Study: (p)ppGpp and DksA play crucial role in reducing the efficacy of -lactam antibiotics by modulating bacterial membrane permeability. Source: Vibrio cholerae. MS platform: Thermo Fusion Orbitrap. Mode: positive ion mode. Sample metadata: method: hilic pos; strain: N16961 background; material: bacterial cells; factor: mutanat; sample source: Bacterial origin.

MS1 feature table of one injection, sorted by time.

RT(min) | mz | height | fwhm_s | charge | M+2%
6.68 | 544.6739 | 6.4e3 | 18 | - | -
6.68 | 118.1227 | 5.9e3 | 23 | - | -
6.71 | 215.2230 | 6.4e4 | 34 | 1 | -
6.71 | 418.2297 | 3.1e4 | 7 | - | -
6.71 | 161.1285 | 2.3e4 | 7 | - | -
6.71 | 371.3157 | 2.1e4 | 200 | 1 | -
6.71 | 445.1201 | 1.3e4 | 36 | - | -
6.71 | 242.2842 | 1.1e4 | 50 | - | -
6.71 | 144.1020 | 9.2e3 | 12 | - | -
6.71 | 125.1074 | 7.5e3 | 32 | - | -
6.71 | 130.0863 | 7.2e3 | 37 | - | -
6.71 | 176.0931 | 6.3e3 | 27 | - | -
6.74 | 100.0758 | 4.4e4 | 12 | - | -
6.74 | 85.1013 | 2.0e4 | 103 | - | -
6.74 | 131.0816 | 1.6e4 | 60 | - | -
6.74 | 241.0311 | 1.3e4 | 9 | - | -
6.74 | 122.0714 | 1.2e4 | 9 | - | -
6.74 | 158.0965 | 1.0e4 | 51 | - | -
6.74 | 352.8135 | 1.0e4 | 25 | - | -
6.74 | 482.6733 | 9.6e3 | 25 | - | -
6.74 | 339.2643 | 9.2e3 | 11 | - | -
6.74 | 309.2273 | 6.9e3 | 43 | - | -
6.74 | 684.2031 | 5.9e3 | 32 | - | -
6.74 | 275.8475 | 5.8e3 | 23 | - | -
6.76 | 117.1023 | 7.0e4 | 14 | - | -
6.76 | 347.1926 | 5.2e4 | 7 | - | -
6.76 | 293.2880 | 3.7e4 | 115 | - | -
6.76 | 270.8105 | 3.1e4 | 27 | - | -
6.76 | 309.1081 | 2.5e4 | 11 | - | -
6.76 | 180.9040 | 2.4e4 | 30 | - | -
6.76 | 406.7433 | 2.2e4 | 28 | - | -
6.76 | 288.7819 | 2.0e4 | 28 | - | -
6.76 | 127.1231 | 2.0e4 | 37 | - | -
6.76 | 408.7408 | 1.7e4 | 27 | - | -
6.76 | 390.7694 | 1.4e4 | 25 | - | -
6.76 | 424.7147 | 1.2e4 | 28 | - | -
6.76 | 324.7584 | 1.1e4 | 25 | - | -
6.76 | 145.1085 | 9.3e3 | 7 | - | -
6.76 | 215.1254 | 8.5e3 | 41 | - | -
6.76 | 187.1264 | 7.0e3 | 41 | - | -
6.76 | 388.3423 | 6.9e3 | 25 | - | -
6.79 | 422.7173 | 2.0e4 | 32 | - | -
6.79 | 346.7404 | 1.8e4 | 20 | - | -
6.79 | 198.8760 | 1.6e4 | 28 | - | -
6.79 | 259.2268 | 1.5e4 | 53 | - | -
6.79 | 146.1652 | 1.5e4 | 32 | - | -
6.79 | 204.2264 | 1.5e4 | 28 | - | -
6.79 | 297.2399 | 1.5e4 | 50 | - | -
6.79 | 272.8079 | 1.4e4 | 23 | - | -
6.79 | 254.8365 | 1.4e4 | 21 | - | -
6.79 | 386.7589 | 1.4e4 | 28 | - | -
6.79 | 175.1329 | 1.3e4 | 48 | - | -
6.79 | 322.7611 | 1.1e4 | 27 | - | -
6.79 | 115.0503 | 8.9e3 | 34 | - | -
6.79 | 170.0964 | 7.7e3 | 36 | - | -
6.79 | 498.6474 | 7.6e3 | 23 | - | -
6.79 | 306.3003 | 7.3e3 | 34 | - | -
6.79 | 366.7251 | 6.9e3 | 14 | - | -
6.79 | 221.1384 | 6.7e3 | 36 | - | -
6.79 | 496.6498 | 6.6e3 | 25 | - | -
6.79 | 256.8339 | 5.8e3 | 18 | - | -
6.79 | 98.9755 | 5.8e3 | 34 | - | -
6.82 | 117.0911 | 7.1e4 | 216 | - | -
6.82 | 210.1700 | 2.5e4 | 137 | - | -
6.82 | 306.7872 | 1.8e4 | 25 | - | -
6.82 | 316.8368 | 1.4e4 | 28 | - | -
6.82 | 169.1336 | 1.3e4 | 51 | - | -
6.82 | 71.0857 | 1.3e4 | 53 | - | -
6.82 | 328.7691 | 1.1e4 | 16 | - | -
6.82 | 283.2244 | 1.0e4 | 43 | - | -
6.82 | 392.7668 | 7.5e3 | 23 | - | -
6.82 | 199.2057 | 7.2e3 | 37 | - | -
6.82 | 289.2374 | 7.1e3 | 34 | - | -
6.82 | 286.2378 | 6.4e3 | 34 | - | -
6.85 | 237.0904 | 8.5e4 | 11 | - | -
6.85 | 308.7665 | 2.0e4 | 21 | - | -
6.85 | 275.0463 | 2.0e4 | 11 | - | -
6.85 | 277.2653 | 1.8e4 | 112 | - | -
6.85 | 362.7143 | 1.7e4 | 20 | - | -
6.85 | 194.1468 | 1.4e4 | 131 | - | -
6.85 | 199.1693 | 1.4e4 | 76 | - | -
6.85 | 370.7849 | 1.4e4 | 28 | - | -
6.85 | 308.7843 | 1.1e4 | 25 | - | -
6.85 | 480.6760 | 1.0e4 | 20 | - | -
6.85 | 251.2047 | 9.7e3 | 50 | - | -
6.85 | 320.2878 | 9.0e3 | 36 | - | -
6.85 | 404.6990 | 8.7e3 | 11 | - | -
6.85 | 418.6758 | 8.0e3 | 14 | - | -
6.85 | 115.0754 | 7.7e3 | 46 | - | -
6.85 | 364.7121 | 6.8e3 | 16 | - | -
6.85 | 368.7224 | 6.2e3 | 14 | - | -
6.85 | 464.7020 | 6.2e3 | 21 | - | -
6.85 | 218.8599 | 6.0e3 | 18 | - | -
6.85 | 134.0635 | 5.8e3 | 27 | - | -
6.88 | 103.0755 | 6.0e4 | 136 | - | -
6.88 | 217.1547 | 3.3e4 | 7 | - | -
6.88 | 289.2738 | 2.5e4 | 135 | - | -
6.88 | 420.3190 | 1.7e4 | 55 | - | -
6.88 | 96.9219 | 1.6e4 | 23 | - | -
6.88 | 253.0853 | 1.4e4 | 9 | - | -
6.88 | 310.7639 | 1.4e4 | 18 | - | -
6.88 | 104.9924 | 1.1e4 | 41 | - | -
6.88 | 151.0965 | 1.1e4 | 50 | - | -
6.88 | 264.2534 | 1.0e4 | 51 | - | -
6.88 | 420.6729 | 1.0e4 | 20 | - | -
6.88 | 280.1625 | 1.0e4 | 50 | - | -
6.88 | 257.2475 | 8.5e3 | 28 | - | -
6.88 | 320.7167 | 8.3e3 | 9 | - | -
6.88 | 330.7664 | 7.6e3 | 20 | - | -
6.88 | 246.7842 | 6.2e3 | 11 | - | -
6.88 | 518.6318 | 6.0e3 | 20 | - | -
6.91 | 667.2293 | 6.9e4 | 7 | 1 | -
6.91 | 128.0707 | 5.8e4 | 9 | - | -
6.91 | 129.1023 | 3.5e4 | 9 | - | -
6.91 | 463.1460 | 3.5e4 | 62 | - | -
6.91 | 689.2112 | 3.0e4 | 7 | - | -
6.91 | 149.0234 | 2.6e4 | 94 | - | -
6.91 | 464.1432 | 2.5e4 | 51 | - | -
6.91 | 273.2424 | 2.4e4 | 308 | - | -
6.91 | 229.0585 | 2.3e4 | 7 | - | -
6.91 | 344.7431 | 2.0e4 | 25 | - | -
6.91 | 144.9275 | 1.9e4 | 21 | - | -
6.91 | 287.2217 | 1.3e4 | 92 | - | -
6.91 | 354.2851 | 1.0e4 | 53 | - | -
6.91 | 217.1071 | 1.0e4 | 48 | - | -
6.91 | 186.8283 | 9.4e3 | 20 | - | -
6.91 | 292.7925 | 9.2e3 | 18 | - | -
6.91 | 109.0761 | 9.0e3 | 51 | - | -
6.91 | 136.1050 | 8.2e3 | 44 | - | -
6.91 | 213.2074 | 7.9e3 | 28 | - | -
6.91 | 290.2691 | 7.5e3 | 37 | - | -
6.91 | 195.1228 | 6.9e3 | 30 | - | -
6.91 | 446.6969 | 6.8e3 | 21 | - | -
6.91 | 129.1387 | 6.5e3 | 25 | - | -
6.91 | 99.1169 | 6.2e3 | 28 | - | -
6.91 | 300.7534 | 6.2e3 | 12 | - | -
6.91 | 327.0082 | 6.0e3 | 30 | - | -
6.91 | 244.7869 | 5.8e3 | 14 | - | -
6.94 | 234.8339 | 1.9e4 | 23 | - | -
6.94 | 360.7170 | 1.7e4 | 25 | - | -
6.94 | 384.6964 | 1.1e4 | 16 | - | -
6.94 | 382.6989 | 9.9e3 | 16 | - | -
6.94 | 180.1594 | 8.0e3 | 34 | - | -
6.94 | 302.7507 | 8.0e3 | 14 | - | -
6.94 | 173.0921 | 8.0e3 | 25 | - | -
6.94 | 337.3143 | 7.9e3 | 34 | - | -
6.94 | 274.8265 | 7.4e3 | 14 | - | -
6.94 | 98.9190 | 7.0e3 | 16 | - | -
6.94 | 188.8254 | 6.6e3 | 11 | - | -
6.94 | 520.6294 | 6.2e3 | 20 | - | -
6.94 | 282.8397 | 6.0e3 | 14 | - | -
6.97 | 286.7844 | 3.5e4 | 28 | - | -
6.97 | 326.7380 | 2.9e4 | 9 | - | -
6.97 | 290.8003 | 2.4e4 | 11 | - | -
6.97 | 242.7947 | 2.4e4 | 16 | - | -
6.97 | 304.2483 | 2.0e4 | 65 | - | -
6.97 | 400.6704 | 1.9e4 | 5 | - | -
6.97 | 244.7920 | 1.9e4 | 9 | - | -
6.97 | 398.6731 | 1.6e4 | 5 | - | -
6.97 | 318.7248 | 9.7e3 | 12 | - | -
6.97 | 334.7903 | 9.2e3 | 11 | - | -
6.97 | 250.8652 | 7.4e3 | 9 | - | -
6.97 | 560.6299 | 7.3e3 | 9 | - | -
7.00 | 324.7405 | 3.3e4 | 9 | - | -
7.00 | 352.7619 | 3.1e4 | 12 | - | -
7.00 | 216.8678 | 2.3e4 | 9 | - | -
7.00 | 424.6968 | 1.9e4 | 5 | - | -
7.00 | 380.7070 | 1.4e4 | 9 | - | -
7.03 | 250.8078 | 8.9e4 | 12 | - | -
7.03 | 306.7743 | 7.9e4 | 11 | - | -
7.03 | 316.7857 | 7.1e4 | 11 | - | -
7.03 | 476.7442 | 6.9e4 | 9 | - | -
7.03 | 414.7438 | 5.8e4 | 9 | - | -
7.03 | 234.8400 | 5.2e4 | 11 | - | -
7.03 | 638.7008 | 4.8e4 | 7 | - | -
7.03 | 350.7641 | 4.8e4 | 12 | - | -
7.03 | 388.7200 | 4.5e4 | 9 | - | -
7.03 | 214.8499 | 4.5e4 | 39 | - | -
7.03 | 378.7860 | 4.5e4 | 11 | - | -
7.03 | 450.7206 | 4.2e4 | 7 | - | -
7.03 | 308.7720 | 3.9e4 | 14 | - | -
7.03 | 252.8056 | 3.6e4 | 12 | - | -
7.03 | 674.6774 | 3.5e4 | 9 | - | -
7.03 | 612.6770 | 3.5e4 | 7 | - | -
7.03 | 370.7538 | 3.5e4 | 9 | - | -
7.03 | 338.8319 | 3.4e4 | 11 | - | -
7.03 | 478.7422 | 3.2e4 | 11 | - | -
7.03 | 278.8298 | 3.2e4 | 11 | - | -
7.03 | 390.7178 | 3.1e4 | 7 | - | -
7.03 | 289.1412 | 2.9e4 | 14 | - | -
7.03 | 550.6765 | 2.9e4 | 11 | - | -
7.03 | 512.7211 | 2.9e4 | 9 | - | -
7.03 | 452.7182 | 2.8e4 | 11 | - | -
7.03 | 294.9294 | 2.7e4 | 12 | - | -
7.03 | 552.6747 | 2.7e4 | 11 | - | -
7.03 | 453.1674 | 2.6e4 | 16 | - | -
7.03 | 169.0374 | 2.6e4 | 14 | - | -
7.03 | 614.6752 | 2.6e4 | 11 | - | -
7.03 | 536.7653 | 2.2e4 | 9 | - | -
7.03 | 317.1151 | 1.8e4 | 11 | - | -
